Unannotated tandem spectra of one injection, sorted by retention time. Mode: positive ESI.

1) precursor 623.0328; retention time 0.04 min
m/z (Th)	rel_int
393.967	22
413.975	15
415.973	15
455.987	22
475.994	25
477.989	41
540.006	100
541.010	13
558.015	34
623.033	93

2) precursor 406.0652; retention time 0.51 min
m/z (Th)	rel_int
113.969	6
155.083	6
173.074	7
201.090	6
264.126	6
280.032	8
282.118	8
326.110	100
327.121	14
388.056	6

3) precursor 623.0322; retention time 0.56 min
m/z (Th)	rel_int
331.952	10
393.968	23
413.975	15
415.970	13
455.988	20
475.990	21
477.992	43
540.005	100
558.016	35
623.032	89

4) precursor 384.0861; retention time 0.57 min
m/z (Th)	rel_int
107.050	7
109.078	32
126.102	12
153.066	15
170.093	22
258.126	7
260.141	25
261.142	6
304.127	100
305.135	22

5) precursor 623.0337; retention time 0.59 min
m/z (Th)	rel_int
331.952	13
393.970	22
413.973	13
415.970	16
455.989	20
475.993	23
477.992	40
540.005	100
558.015	34
623.031	84

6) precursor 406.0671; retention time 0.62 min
m/z (Th)	rel_int
146.070	6
175.037	8
282.118	5
300.113	5
318.097	5
326.106	100
327.112	27
362.111	5
388.036	5
406.065	26

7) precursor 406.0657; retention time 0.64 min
m/z (Th)	rel_int
146.072	6
170.091	6
175.048	5
192.067	10
282.132	6
304.107	5
326.057	9
326.108	100
327.096	17
406.065	39

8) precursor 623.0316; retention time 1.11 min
m/z (Th)	rel_int
393.970	25
413.976	16
415.973	14
455.988	22
475.995	24
477.989	42
540.006	100
541.010	13
558.016	33
623.031	89

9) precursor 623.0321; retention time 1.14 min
m/z (Th)	rel_int
331.953	13
393.972	22
413.979	18
415.973	15
455.988	20
475.995	24
477.990	40
540.008	100
558.017	35
623.031	85

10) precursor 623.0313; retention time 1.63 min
m/z (Th)	rel_int
393.968	22
413.977	16
415.972	15
455.986	24
475.994	23
477.989	44
540.006	100
541.008	15
558.017	37
623.034	90

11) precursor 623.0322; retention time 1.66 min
m/z (Th)	rel_int
331.953	13
393.972	19
413.977	16
415.971	13
455.987	19
475.992	25
477.989	37
540.006	100
558.016	32
623.031	90

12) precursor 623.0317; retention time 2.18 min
m/z (Th)	rel_int
393.970	24
413.975	15
415.970	15
455.989	22
475.994	22
477.989	41
540.006	100
541.011	13
558.016	34
623.032	86

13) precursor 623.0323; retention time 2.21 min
m/z (Th)	rel_int
393.970	26
413.975	14
415.972	14
455.989	21
475.994	27
477.989	40
540.006	100
541.011	12
558.015	35
623.033	88

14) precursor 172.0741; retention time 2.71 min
m/z (Th)	rel_int
96.043	6
105.044	34
106.027	100
107.050	6
123.027	7
123.056	28
124.040	28
149.071	6
150.009	7
170.079	8

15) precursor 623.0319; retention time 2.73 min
m/z (Th)	rel_int
393.970	23
413.978	13
415.973	15
455.987	19
475.992	25
477.988	39
540.005	100
541.007	13
558.015	32
623.032	98

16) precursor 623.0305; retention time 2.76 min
m/z (Th)	rel_int
331.953	13
393.971	24
413.978	15
415.970	13
455.988	22
475.994	25
477.989	40
540.006	100
558.017	37
623.031	87

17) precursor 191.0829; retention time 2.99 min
m/z (Th)	rel_int
106.026	9
120.042	8
123.047	8
130.063	7
133.041	25
133.075	6
161.069	100
162.038	5
162.072	14
175.087	25

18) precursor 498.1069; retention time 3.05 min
m/z (Th)	rel_int
154.060	4
169.088	5
180.055	4
196.073	9
197.078	100
198.083	15
216.090	4
233.124	4
234.073	6
277.034	20

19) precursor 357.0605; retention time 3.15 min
m/z (Th)	rel_int
189.038	26
287.000	98
324.998	26
326.977	22
339.051	100
340.049	28
341.029	44
343.010	31
344.988	75
357.059	90

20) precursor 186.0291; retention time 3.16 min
m/z (Th)	rel_int
133.016	9
149.045	20
151.020	16
167.005	12
167.056	57
168.054	11
168.985	17
169.035	100
170.036	11
171.035	8

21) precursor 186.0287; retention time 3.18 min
m/z (Th)	rel_int
149.044	13
151.027	12
152.025	6
167.003	13
167.056	47
168.986	12
169.035	100
169.986	8
170.038	9
171.035	7

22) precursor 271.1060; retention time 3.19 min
m/z (Th)	rel_int
106.030	18
108.042	5
134.047	25
180.082	5
196.078	17
198.092	8
208.077	5
225.102	100
226.105	17
271.108	17

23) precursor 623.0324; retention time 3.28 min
m/z (Th)	rel_int
393.970	20
413.974	14
415.972	14
455.986	22
475.994	25
477.989	38
540.007	100
541.014	13
558.017	35
623.031	92

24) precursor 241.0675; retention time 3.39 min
m/z (Th)	rel_int
145.075	9
162.059	26
170.074	17
172.087	100
173.091	13
180.067	18
198.066	44
200.081	9
208.053	7
216.077	95

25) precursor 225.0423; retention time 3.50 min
m/z (Th)	rel_int
169.037	3
191.002	6
192.004	1
192.982	2
207.031	11
208.030	2
209.012	10
210.011	1
211.008	2
225.043	100

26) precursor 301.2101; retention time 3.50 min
m/z (Th)	rel_int
115.084	66
116.050	18
116.071	62
154.121	28
159.061	11
171.151	12
199.144	14
200.120	34
217.153	100
218.162	17

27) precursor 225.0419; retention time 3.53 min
m/z (Th)	rel_int
105.064	7
108.990	7
113.086	7
133.020	9
134.098	7
151.047	7
185.069	8
207.034	8
209.009	7
225.043	100

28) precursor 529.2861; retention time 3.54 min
m/z (Th)	rel_int
126.022	62
208.066	49
209.128	36
211.143	22
225.165	26
227.141	53
253.157	25
317.222	35
335.235	100
460.249	65

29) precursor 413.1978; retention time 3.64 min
m/z (Th)	rel_int
97.064	27
121.100	24
125.060	20
173.133	25
175.085	22
175.110	24
177.126	18
189.126	19
297.221	100
298.219	18

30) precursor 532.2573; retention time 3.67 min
m/z (Th)	rel_int
126.022	41
208.064	17
209.132	55
210.134	13
227.144	17
317.190	30
335.199	100
336.204	20
353.209	46
478.225	34

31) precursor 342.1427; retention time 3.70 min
m/z (Th)	rel_int
105.036	53
106.035	8
124.042	23
126.022	7
175.086	100
176.093	8
181.980	8
191.117	13
193.131	22
259.100	8

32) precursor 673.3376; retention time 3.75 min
m/z (Th)	rel_int
160.060	6
283.203	7
347.236	6
472.259	7
473.215	10
497.252	17
515.264	100
516.270	19
640.276	31
658.290	7

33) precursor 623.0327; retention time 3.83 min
m/z (Th)	rel_int
393.970	20
413.976	14
415.970	14
455.986	19
475.996	23
477.989	40
540.006	98
541.011	12
558.018	32
623.032	100

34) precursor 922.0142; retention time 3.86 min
m/z (Th)	rel_int
209.137	3
347.239	3
351.231	4
476.249	12
478.264	2
494.264	4
640.266	2
677.973	2
789.981	2
922.014	100

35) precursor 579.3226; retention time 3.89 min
m/z (Th)	rel_int
418.284	46
419.290	10
436.296	68
437.293	18
454.306	100
455.312	33
543.308	9
561.310	35
562.316	19
579.320	37

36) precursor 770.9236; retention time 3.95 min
m/z (Th)	rel_int
335.237	17
353.247	7
460.250	39
461.254	13
478.261	100
479.264	28
480.263	9
496.271	26
514.281	37
515.285	10

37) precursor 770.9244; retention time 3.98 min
m/z (Th)	rel_int
335.235	24
460.249	49
461.254	14
478.261	100
479.264	29
480.261	9
496.271	25
497.275	7
514.281	45
515.285	13

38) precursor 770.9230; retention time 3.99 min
m/z (Th)	rel_int
335.235	23
460.249	47
462.264	100
463.269	25
478.261	90
479.264	27
480.274	43
496.271	24
498.286	24
514.282	38

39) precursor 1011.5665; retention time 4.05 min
m/z (Th)	rel_int
337.251	16
462.266	100
463.270	31
464.265	9
478.260	10
480.276	41
481.279	10
498.288	21
499.292	5
516.299	6

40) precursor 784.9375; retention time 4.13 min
m/z (Th)	rel_int
337.249	19
462.267	100
463.266	28
464.265	10
480.277	43
481.280	17
498.288	22
520.268	26
538.280	100
539.283	29

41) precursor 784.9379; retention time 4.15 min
m/z (Th)	rel_int
337.251	17
462.266	100
463.268	30
480.276	45
481.279	19
498.285	23
502.260	10
520.269	25
538.280	100
539.283	33

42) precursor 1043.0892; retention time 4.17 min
m/z (Th)	rel_int
462.266	74
463.269	23
480.275	75
481.282	24
498.287	77
516.298	45
538.281	100
539.286	33
1031.592	38
1032.598	25

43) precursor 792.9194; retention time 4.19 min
m/z (Th)	rel_int
337.251	25
462.266	100
463.268	29
464.265	11
480.277	41
481.278	14
498.287	18
500.209	17
538.282	15
554.242	8

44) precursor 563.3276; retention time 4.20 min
m/z (Th)	rel_int
419.307	5
420.297	55
421.302	15
437.327	9
438.312	69
439.317	16
440.319	4
545.313	29
546.322	11
563.323	100

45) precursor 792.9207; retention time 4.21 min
m/z (Th)	rel_int
337.250	18
462.266	100
463.270	28
464.262	9
480.276	38
481.280	14
498.282	15
500.213	15
538.278	11
554.249	7

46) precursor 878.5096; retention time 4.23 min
m/z (Th)	rel_int
126.021	4
319.244	9
337.251	35
338.257	11
462.265	100
463.269	32
464.267	8
480.276	36
481.277	11
498.283	8

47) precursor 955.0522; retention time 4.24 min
m/z (Th)	rel_int
337.248	10
462.267	88
463.266	24
480.276	100
481.280	35
498.290	60
499.288	18
500.291	9
516.296	35
517.305	10

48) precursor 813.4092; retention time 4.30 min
m/z (Th)	rel_int
337.246	11
338.256	5
462.265	21
463.264	7
500.222	8
538.284	11
554.242	9
688.347	8
688.401	15
813.409	100

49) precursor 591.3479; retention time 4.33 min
m/z (Th)	rel_int
217.157	13
337.260	14
466.308	16
466.339	14
534.192	26
535.183	16
554.235	26
556.262	13
572.246	40
591.345	100

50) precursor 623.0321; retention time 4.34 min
m/z (Th)	rel_int
393.970	22
413.976	14
415.972	13
455.986	22
475.994	25
477.988	38
540.006	100
541.008	13
558.017	34
623.032	92

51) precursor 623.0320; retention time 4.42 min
m/z (Th)	rel_int
393.970	22
413.976	13
415.973	14
455.988	19
475.993	23
477.990	40
540.006	100
541.009	13
558.018	32
623.031	98

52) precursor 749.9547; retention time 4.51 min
m/z (Th)	rel_int
201.164	2
339.268	3
462.269	2
464.281	100
465.285	30
466.281	9
467.281	2
482.290	12
483.294	4
500.303	2

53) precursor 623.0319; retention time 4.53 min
m/z (Th)	rel_int
331.955	12
393.970	21
413.977	14
415.971	14
455.988	18
475.992	21
477.988	36
540.005	100
558.017	32
623.031	96

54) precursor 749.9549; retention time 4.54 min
m/z (Th)	rel_int
339.267	3
462.260	2
464.281	100
465.285	30
466.282	9
482.291	12
483.296	4

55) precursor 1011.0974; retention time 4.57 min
m/z (Th)	rel_int
462.267	10
464.282	100
465.286	31
482.294	48
483.298	12
500.305	17
520.268	13
522.285	84
523.289	23
999.604	9

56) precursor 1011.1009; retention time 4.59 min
m/z (Th)	rel_int
464.281	100
465.283	37
466.282	10
482.292	43
483.294	12
500.304	16
520.269	12
522.285	74
523.289	24
999.607	9

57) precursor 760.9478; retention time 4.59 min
m/z (Th)	rel_int
464.192	7
464.282	100
465.285	32
466.280	8
482.289	13
486.265	21
504.275	25
522.286	58
523.291	18
524.287	7

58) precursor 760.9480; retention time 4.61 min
m/z (Th)	rel_int
464.282	100
465.286	31
466.280	12
482.286	15
486.265	27
487.269	8
504.273	25
505.279	8
522.285	53
523.286	17

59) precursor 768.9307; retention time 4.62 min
m/z (Th)	rel_int
464.283	100
465.284	32
466.282	11
482.286	9
486.262	7
502.230	5
504.276	11
520.266	5
522.288	20
523.284	5

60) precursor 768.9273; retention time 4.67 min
m/z (Th)	rel_int
462.261	5
464.280	100
465.283	33
466.281	8
482.294	11
486.261	6
502.230	5
504.273	8
520.258	5
522.277	17

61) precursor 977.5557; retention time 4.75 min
m/z (Th)	rel_int
353.247	11
460.252	7
464.282	100
465.283	26
466.285	7
478.260	94
479.265	28
480.264	10
482.292	14
500.244	14

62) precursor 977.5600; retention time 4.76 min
m/z (Th)	rel_int
335.234	8
353.246	19
464.282	96
465.285	31
478.261	100
479.264	32
480.262	9
482.287	9
500.245	25
501.249	9

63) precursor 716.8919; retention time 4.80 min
m/z (Th)	rel_int
126.023	3
335.236	9
336.237	2
353.246	18
354.249	5
460.249	9
461.254	2
478.261	100
479.264	30
480.261	9

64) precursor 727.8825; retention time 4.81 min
m/z (Th)	rel_int
335.239	13
353.242	19
460.250	8
464.280	19
465.290	6
478.260	100
479.265	34
480.261	7
500.241	52
501.248	18

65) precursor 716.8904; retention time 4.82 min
m/z (Th)	rel_int
126.023	3
335.238	10
342.174	3
353.246	21
354.247	5
460.252	9
461.254	3
478.260	100
479.263	29
480.264	9

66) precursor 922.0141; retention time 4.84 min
m/z (Th)	rel_int
126.019	2
215.139	2
329.170	2
353.258	2
354.249	2
460.254	3
478.252	14
565.964	2
789.988	4
922.013	100

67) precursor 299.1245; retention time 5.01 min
m/z (Th)	rel_int
163.971	6
199.990	6
210.082	9
259.066	7
264.023	6
264.052	8
279.073	100
280.073	19
297.081	18
299.125	14

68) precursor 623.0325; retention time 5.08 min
m/z (Th)	rel_int
393.969	22
413.976	18
415.970	14
455.987	18
475.992	20
477.986	36
540.008	100
541.011	14
558.017	29
623.033	100

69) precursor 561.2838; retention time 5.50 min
m/z (Th)	rel_int
142.939	100
148.004	8
160.948	5
161.137	4
365.324	6
441.304	7
441.336	14
442.330	4
526.295	5
561.283	29

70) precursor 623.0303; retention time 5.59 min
m/z (Th)	rel_int
331.951	10
393.969	23
413.980	13
415.971	14
455.990	19
475.996	21
477.990	36
540.005	100
558.018	33
623.033	96

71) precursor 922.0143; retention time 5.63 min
m/z (Th)	rel_int
369.270	5
415.299	5
445.294	16
462.265	5
463.280	5
464.240	4
464.275	11
465.289	5
473.324	11
922.011	100

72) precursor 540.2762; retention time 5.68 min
m/z (Th)	rel_int
148.004	100
414.282	25
415.271	17
416.292	30
417.277	32
418.275	12
435.287	7
441.331	32
459.331	9
540.274	20

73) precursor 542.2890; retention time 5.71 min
m/z (Th)	rel_int
126.020	3
148.003	100
149.009	5
149.999	5
416.290	20
417.276	31
418.277	9
441.322	5
442.334	3
542.290	44

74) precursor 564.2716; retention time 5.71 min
m/z (Th)	rel_int
132.102	2
142.940	6
249.147	2
253.187	2
544.274	2
561.272	4
562.227	3
562.273	4
562.319	2
564.269	100

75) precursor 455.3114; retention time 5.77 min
m/z (Th)	rel_int
109.103	18
133.103	16
161.134	14
227.179	14
281.222	21
363.302	31
365.316	13
381.315	24
382.324	14
455.310	100

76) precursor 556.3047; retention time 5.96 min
m/z (Th)	rel_int
140.069	9
148.005	100
167.059	9
201.169	7
319.220	7
418.993	17
430.310	28
431.298	40
432.280	11
554.220	9

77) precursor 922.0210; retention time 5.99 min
m/z (Th)	rel_int
455.312	5
462.259	3
473.042	4
488.352	4
522.165	4
540.633	4
598.266	3
789.931	3
900.450	3
922.014	100

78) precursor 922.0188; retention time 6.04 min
m/z (Th)	rel_int
246.047	3
425.298	3
455.243	5
483.296	4
485.314	8
487.213	3
487.335	5
488.269	4
502.281	3
922.019	100

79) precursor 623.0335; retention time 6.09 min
m/z (Th)	rel_int
393.967	20
413.977	17
415.974	13
455.985	21
475.994	24
477.991	37
540.005	100
541.008	11
558.016	29
623.031	82

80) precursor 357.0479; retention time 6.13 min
m/z (Th)	rel_int
266.999	7
268.977	16
285.008	17
303.019	8
324.987	29
325.987	8
341.017	13
342.995	100
343.993	31
344.989	19

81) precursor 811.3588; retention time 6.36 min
m/z (Th)	rel_int
184.072	4
279.072	5
311.014	2
311.100	100
312.104	16
403.293	15
404.302	5
421.305	7
422.306	3

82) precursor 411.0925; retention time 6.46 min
m/z (Th)	rel_int
167.053	5
225.045	9
226.048	6
227.040	15
229.040	5
253.209	3
300.051	3
302.071	4
395.288	4
411.094	100

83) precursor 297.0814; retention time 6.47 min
m/z (Th)	rel_int
225.042	37
265.026	9
266.996	47
268.000	22
279.076	13
281.052	15
282.051	8
283.029	100
284.033	22
285.018	14

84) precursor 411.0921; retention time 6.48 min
m/z (Th)	rel_int
107.092	4
145.092	5
147.113	5
217.161	5
225.049	8
227.041	14
300.052	4
301.069	4
393.278	4
411.092	100

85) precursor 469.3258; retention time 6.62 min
m/z (Th)	rel_int
101.068	1
167.108	1
199.159	1
209.097	1
229.165	1
239.005	1
273.024	1
283.200	1
466.297	1
469.327	100

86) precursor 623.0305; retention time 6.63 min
m/z (Th)	rel_int
393.969	20
413.971	13
415.973	10
455.988	16
475.990	17
477.989	39
540.005	100
541.007	11
558.012	29
623.032	90

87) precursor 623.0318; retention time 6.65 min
m/z (Th)	rel_int
331.954	15
393.971	21
413.977	19
415.970	14
455.987	20
475.995	22
477.991	46
540.009	100
558.015	39
623.033	89

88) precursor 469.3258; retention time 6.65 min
m/z (Th)	rel_int
174.135	4
219.053	4
294.323	4
469.331	100

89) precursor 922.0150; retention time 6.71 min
m/z (Th)	rel_int
130.055	4
184.047	4
299.861	4
301.144	14
749.189	4
769.967	4
789.937	4
805.438	4
839.498	5
922.017	100

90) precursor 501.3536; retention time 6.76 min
m/z (Th)	rel_int
126.016	4
149.140	5
177.160	4
197.135	3
213.153	4
215.185	4
462.264	4
464.287	3
466.285	3
501.352	100

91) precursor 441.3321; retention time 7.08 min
m/z (Th)	rel_int
147.124	4
192.958	5
234.118	5
438.671	5
439.311	5
441.327	100

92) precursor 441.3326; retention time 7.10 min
m/z (Th)	rel_int
131.088	9
441.332	100

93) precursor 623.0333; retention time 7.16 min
m/z (Th)	rel_int
331.954	13
393.971	18
413.976	18
415.974	19
455.983	23
475.992	22
477.992	42
540.006	100
558.016	33
623.033	91

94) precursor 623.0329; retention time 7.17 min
m/z (Th)	rel_int
331.952	14
393.971	25
413.975	16
415.975	16
455.982	17
475.989	21
477.989	37
540.007	100
558.017	32
623.035	95

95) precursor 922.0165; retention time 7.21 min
m/z (Th)	rel_int
140.899	5
157.008	6
184.074	10
301.137	20
349.208	6
421.290	5
527.923	4
677.975	5
922.017	100

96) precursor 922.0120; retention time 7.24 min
m/z (Th)	rel_int
161.003	5
301.145	10
302.149	5
349.210	8
922.012	100

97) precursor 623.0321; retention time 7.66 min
m/z (Th)	rel_int
331.951	15
393.968	24
415.968	16
455.990	19
475.996	21
477.989	46
540.007	100
541.009	16
558.019	28
623.032	81

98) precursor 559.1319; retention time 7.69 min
m/z (Th)	rel_int
158.963	2
177.162	1
224.028	1
225.048	2
226.044	2
285.013	2
287.002	3
301.055	2
339.283	2
559.129	100

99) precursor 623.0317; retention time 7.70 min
m/z (Th)	rel_int
331.948	12
393.972	23
413.966	18
415.977	16
455.988	22
475.997	23
477.989	44
540.007	78
558.016	37
623.031	100

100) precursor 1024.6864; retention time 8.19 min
m/z (Th)	rel_int
200.953	9
252.271	14
264.267	100
265.269	22
282.278	10
502.509	16
503.490	11
520.501	73
521.459	9
521.508	31

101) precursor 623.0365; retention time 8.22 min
m/z (Th)	rel_int
289.945	18
331.946	18
393.975	28
415.974	15
455.989	21
475.993	22
477.991	45
540.007	98
558.016	30
623.035	100

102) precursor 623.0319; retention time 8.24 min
m/z (Th)	rel_int
393.968	24
413.974	20
415.974	16
455.991	25
475.993	40
477.986	45
540.004	99
541.004	18
558.016	43
623.031	100

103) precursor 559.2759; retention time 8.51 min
m/z (Th)	rel_int
158.968	5
226.949	7
266.069	6
295.069	29
296.067	5
325.081	6
326.087	10
327.094	100
328.096	15
503.220	14

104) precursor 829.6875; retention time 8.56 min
m/z (Th)	rel_int
146.982	9
184.072	100
185.073	10
200.951	10
216.925	20
226.949	29
352.860	9
420.892	10
649.567	8
772.516	11

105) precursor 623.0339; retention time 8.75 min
m/z (Th)	rel_int
226.952	16
393.969	27
413.977	16
455.992	24
475.989	30
477.994	51
540.006	100
541.012	13
558.012	41
623.031	82

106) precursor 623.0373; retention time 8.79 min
m/z (Th)	rel_int
226.952	20
331.957	21
393.962	14
415.975	16
455.989	17
475.989	27
477.979	38
540.001	90
558.014	30
623.033	100

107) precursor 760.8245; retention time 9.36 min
m/z (Th)	rel_int
158.965	24
184.070	18
200.949	12
216.921	78
218.920	18
226.950	100
284.915	8
352.895	16
420.870	8
420.888	10

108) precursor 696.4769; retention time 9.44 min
m/z (Th)	rel_int
200.952	5
208.890	5
216.925	12
218.920	10
226.955	25
560.503	100
561.437	7
561.495	35
562.505	7
569.380	8

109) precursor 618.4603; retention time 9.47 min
m/z (Th)	rel_int
158.960	35
216.926	40
226.947	41
351.954	28
477.985	44
540.003	100
558.037	35
560.482	49
560.508	44
561.505	32

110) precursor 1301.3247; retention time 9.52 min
m/z (Th)	rel_int
225.047	11
356.070	11
357.067	13
360.027	15
371.091	15
373.098	15
446.108	13
447.092	11
1299.323	88
1301.338	100

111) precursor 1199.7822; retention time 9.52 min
m/z (Th)	rel_int
161.021	4
226.951	13
284.904	4
394.875	4
460.802	4
525.367	4
658.744	4
676.337	4
1197.753	7
1199.781	100

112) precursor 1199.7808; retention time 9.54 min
m/z (Th)	rel_int
216.924	7
218.920	8
226.950	24
270.934	6
282.958	6
410.854	4
420.895	4
462.871	4
560.494	5
1199.775	100

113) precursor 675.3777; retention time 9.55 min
m/z (Th)	rel_int
158.960	4
200.951	17
216.925	15
218.920	6
226.951	8
279.074	10
280.082	3
297.018	7
297.082	100
298.081	16

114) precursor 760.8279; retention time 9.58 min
m/z (Th)	rel_int
158.968	14
184.073	15
200.951	15
206.894	7
216.886	11
216.924	59
218.921	13
226.950	100
294.943	11
352.887	15

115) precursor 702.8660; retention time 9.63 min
m/z (Th)	rel_int
158.959	17
184.075	6
216.927	12
218.921	10
226.951	100
294.937	7
362.927	6
410.868	5
645.374	19
646.364	5

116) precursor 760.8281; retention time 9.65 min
m/z (Th)	rel_int
158.963	22
184.072	8
216.923	66
218.919	31
226.950	100
294.949	9
352.884	12
362.930	10
420.884	12
430.921	8

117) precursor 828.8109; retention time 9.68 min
m/z (Th)	rel_int
158.968	19
216.920	58
218.912	21
226.891	11
226.951	100
294.936	13
352.899	20
354.896	10
362.933	12
420.880	25

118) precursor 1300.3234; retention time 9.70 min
m/z (Th)	rel_int
223.063	8
226.951	20
239.096	8
299.063	10
355.066	26
356.044	10
371.099	17
373.088	11
445.119	9
1300.339	100

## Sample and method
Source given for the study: animalia
Mass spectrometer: maXis
Preparation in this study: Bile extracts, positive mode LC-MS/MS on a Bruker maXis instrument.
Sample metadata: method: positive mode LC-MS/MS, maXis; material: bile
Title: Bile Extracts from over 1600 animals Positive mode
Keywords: Bile Acids, Animals, Bile Salts
Accession: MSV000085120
